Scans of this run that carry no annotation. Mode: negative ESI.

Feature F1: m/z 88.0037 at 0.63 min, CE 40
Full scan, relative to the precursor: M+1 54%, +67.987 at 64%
52.3845=103
59.7248=123
60.9925=999
68.7078=120
77.1978=133

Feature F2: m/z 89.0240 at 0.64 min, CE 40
60.9924=999

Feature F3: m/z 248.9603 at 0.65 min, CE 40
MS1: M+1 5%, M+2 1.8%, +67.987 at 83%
84.9904=26
112.9857=999

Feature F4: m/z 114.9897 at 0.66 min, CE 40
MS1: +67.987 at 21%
71.2067=837
84.9904=975
87.1367=821
92.0818=999

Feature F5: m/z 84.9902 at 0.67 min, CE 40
57.9927=999
58.8771=177

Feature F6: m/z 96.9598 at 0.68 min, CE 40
96.9219=999
96.9599=57

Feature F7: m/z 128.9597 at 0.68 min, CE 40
54.7185=948
60.3441=965
73.3360=999
75.8189=876
77.1740=959

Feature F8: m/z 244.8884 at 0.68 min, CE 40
51.3525=54
59.3028=54
92.9278=999
102.9566=297
117.2346=55
132.2728=51
139.3390=65
154.5073=60
213.6723=53

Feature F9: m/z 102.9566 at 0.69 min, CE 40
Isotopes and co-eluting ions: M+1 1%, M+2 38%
59.0134=54
73.1074=55
74.9614=999
75.0028=63
102.9566=308

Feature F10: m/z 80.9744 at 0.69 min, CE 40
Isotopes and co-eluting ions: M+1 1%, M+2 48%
60.3090=781
60.3556=775
62.4467=999
66.7062=809
67.1522=754
70.4260=767

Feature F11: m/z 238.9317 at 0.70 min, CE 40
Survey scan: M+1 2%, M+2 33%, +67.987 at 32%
74.9615=37
92.9276=33
94.9248=184
96.9218=65
102.9567=999
112.9858=63

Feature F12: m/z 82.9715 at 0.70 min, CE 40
66.9586=999
68.9328=597

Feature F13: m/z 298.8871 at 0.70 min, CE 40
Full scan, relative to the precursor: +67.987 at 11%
74.0241=31
92.9276=88
94.9248=999
96.9219=67
102.9566=161
104.9540=167
118.0511=41
124.0076=22

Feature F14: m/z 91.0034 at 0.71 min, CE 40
51.9292=210
59.0133=411
60.0165=582
61.0175=999
62.9966=254
72.9925=941

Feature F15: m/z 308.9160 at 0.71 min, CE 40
72.9922=148
92.9275=662
94.9255=197
96.9222=138
124.0078=999
129.0199=137
217.1571=139

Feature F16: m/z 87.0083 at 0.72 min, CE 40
56.0720=7
58.0053=7
59.0133=70
72.9925=95
87.0084=999

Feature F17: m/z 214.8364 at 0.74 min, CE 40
57.4619=875
57.5726=896
81.0193=970
87.5266=999
122.5519=919

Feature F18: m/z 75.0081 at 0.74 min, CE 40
61.4534=20
63.5411=21
72.9925=27
75.0082=999

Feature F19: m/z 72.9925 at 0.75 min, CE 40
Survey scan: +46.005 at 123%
58.7703=22
72.9927=999

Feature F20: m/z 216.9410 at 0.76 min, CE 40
72.7889=674
85.1396=729
88.1100=780
107.9546=943
122.1694=784
139.5267=999

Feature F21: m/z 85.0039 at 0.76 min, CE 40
55.0182=73
57.9926=73
68.9556=158
85.0039=999

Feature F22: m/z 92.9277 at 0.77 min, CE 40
65.0137=5
92.9278=999

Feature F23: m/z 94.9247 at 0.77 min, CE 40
79.9570=114
94.9248=999

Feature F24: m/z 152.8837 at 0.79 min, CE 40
74.0242=82
78.9585=532
79.9569=179
80.9648=99
88.0401=93
92.9278=472
94.9248=999
96.9695=32
106.9807=78
122.9756=54

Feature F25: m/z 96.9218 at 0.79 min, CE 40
78.9585=999
79.9570=363
96.9219=389

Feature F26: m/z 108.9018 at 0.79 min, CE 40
51.8108=262
71.4930=252
74.0863=274
86.6765=275
106.5532=292
108.9022=999

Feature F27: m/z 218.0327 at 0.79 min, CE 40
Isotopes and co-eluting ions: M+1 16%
82.9600=398
131.0825=394
157.0617=941
175.0724=999
188.0865=441
218.0334=407

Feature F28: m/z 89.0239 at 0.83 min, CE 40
60.9924=999

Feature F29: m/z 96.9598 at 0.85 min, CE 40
78.9585=138
79.9568=45
96.9599=999

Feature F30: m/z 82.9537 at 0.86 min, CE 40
55.0180=5
66.9586=36
82.9537=999

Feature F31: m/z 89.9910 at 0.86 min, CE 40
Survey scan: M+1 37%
60.9924=999
61.9958=44
89.9912=57

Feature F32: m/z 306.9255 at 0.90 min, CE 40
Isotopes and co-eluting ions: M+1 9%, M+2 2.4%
88.0404=34
90.9710=295
144.9456=999
216.9308=168

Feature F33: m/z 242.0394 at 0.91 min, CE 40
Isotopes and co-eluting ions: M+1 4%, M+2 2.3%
60.9925=229
86.0245=40
88.0404=166
88.9877=999
152.0443=959
154.0628=66
170.0548=59
214.0450=49

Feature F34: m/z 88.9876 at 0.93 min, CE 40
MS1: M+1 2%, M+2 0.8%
60.9924=999
88.9876=640

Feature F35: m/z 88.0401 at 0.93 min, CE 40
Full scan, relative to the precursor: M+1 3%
60.9924=999
88.0402=62

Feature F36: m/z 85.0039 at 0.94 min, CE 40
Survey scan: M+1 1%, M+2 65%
57.0338=6
57.9929=61
69.0033=5
85.0039=999

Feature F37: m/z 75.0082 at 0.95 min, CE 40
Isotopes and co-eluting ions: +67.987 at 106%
68.5711=10
72.9927=63
75.0083=999

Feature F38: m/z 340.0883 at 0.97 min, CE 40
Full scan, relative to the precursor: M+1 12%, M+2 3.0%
60.9924=187
88.9876=999

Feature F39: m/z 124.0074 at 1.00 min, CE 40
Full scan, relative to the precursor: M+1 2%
54.8094=23
55.0337=23
68.7941=27
79.9569=928
124.0078=999

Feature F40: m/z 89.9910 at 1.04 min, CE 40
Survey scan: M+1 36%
60.9924=999
61.9958=40
89.9911=55

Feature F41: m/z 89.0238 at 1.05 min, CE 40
60.9924=999

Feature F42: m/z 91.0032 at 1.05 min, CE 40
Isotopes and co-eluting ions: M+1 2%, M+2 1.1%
60.9925=827
61.9960=291
62.9967=999
87.1200=126

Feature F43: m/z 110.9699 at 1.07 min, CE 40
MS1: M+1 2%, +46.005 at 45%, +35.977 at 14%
78.9588=999
83.0139=674
84.9272=523
89.0299=485

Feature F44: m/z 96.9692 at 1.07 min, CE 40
78.9585=999
79.9568=314

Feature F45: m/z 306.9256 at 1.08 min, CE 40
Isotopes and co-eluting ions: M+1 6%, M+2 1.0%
90.9711=305
144.9456=999
216.9305=183

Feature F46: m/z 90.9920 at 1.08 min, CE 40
60.9220=136
60.9923=999
61.9958=266
62.9967=667
72.9924=340
90.9922=998

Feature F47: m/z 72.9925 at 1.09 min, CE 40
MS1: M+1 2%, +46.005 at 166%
53.0620=15
57.0439=15
57.3520=13
63.3121=13
68.2360=15
72.9925=999

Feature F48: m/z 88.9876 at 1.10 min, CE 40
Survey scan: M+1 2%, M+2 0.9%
60.9924=999
88.9876=658

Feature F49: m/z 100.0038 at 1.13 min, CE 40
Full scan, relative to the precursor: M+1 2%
72.9925=999
100.0037=86

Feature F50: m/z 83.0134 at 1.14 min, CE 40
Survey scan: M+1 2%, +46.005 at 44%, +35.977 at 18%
55.0182=718
66.9585=120
83.0137=999

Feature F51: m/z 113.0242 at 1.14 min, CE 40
68.9952=999

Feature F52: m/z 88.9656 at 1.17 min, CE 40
60.9924=999
71.0133=147
87.0085=103

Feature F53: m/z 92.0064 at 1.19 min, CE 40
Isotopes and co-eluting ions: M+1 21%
60.9926=78
62.9969=329
65.0139=999
72.9926=284
73.0174=69
89.0126=88

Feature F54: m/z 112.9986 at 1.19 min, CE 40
68.9952=999

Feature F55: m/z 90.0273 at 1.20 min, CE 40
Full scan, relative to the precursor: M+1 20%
60.9924=474
71.0133=252
87.0084=149
90.0275=999

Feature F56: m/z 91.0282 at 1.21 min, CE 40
60.9925=84
61.9959=24
62.9968=93
72.0167=59
72.9923=67
73.0176=13
88.0119=44
91.0283=999

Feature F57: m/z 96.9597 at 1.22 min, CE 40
78.9585=154
79.9568=45
96.9599=999

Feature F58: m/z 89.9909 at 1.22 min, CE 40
60.9924=999
71.0134=450
87.0084=160

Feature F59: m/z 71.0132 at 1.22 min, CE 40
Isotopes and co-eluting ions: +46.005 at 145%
53.0025=41
71.0134=999

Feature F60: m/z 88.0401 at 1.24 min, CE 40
60.9923=999
75.4594=108

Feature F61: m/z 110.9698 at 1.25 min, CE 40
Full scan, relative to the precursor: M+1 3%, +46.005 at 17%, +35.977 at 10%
63.9927=570
65.9980=639
74.9603=618
78.9585=802
92.0822=999
92.0862=865
98.9427=567

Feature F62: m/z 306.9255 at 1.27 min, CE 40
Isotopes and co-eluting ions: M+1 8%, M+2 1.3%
90.9711=269
96.9598=50
142.9667=24
144.9456=999
144.9814=31
162.9928=54
216.9305=162
216.9662=41

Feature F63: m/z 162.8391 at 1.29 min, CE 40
59.0132=195
71.0132=33
72.9925=50
73.0290=110
84.0168=21
85.0291=24
92.0833=48
100.9882=29
116.1072=19
118.9929=146
162.8390=999

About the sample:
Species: Canis lupus familiaris
Instrument: Thermo Q Exactive Orbitrap
Material: serum
This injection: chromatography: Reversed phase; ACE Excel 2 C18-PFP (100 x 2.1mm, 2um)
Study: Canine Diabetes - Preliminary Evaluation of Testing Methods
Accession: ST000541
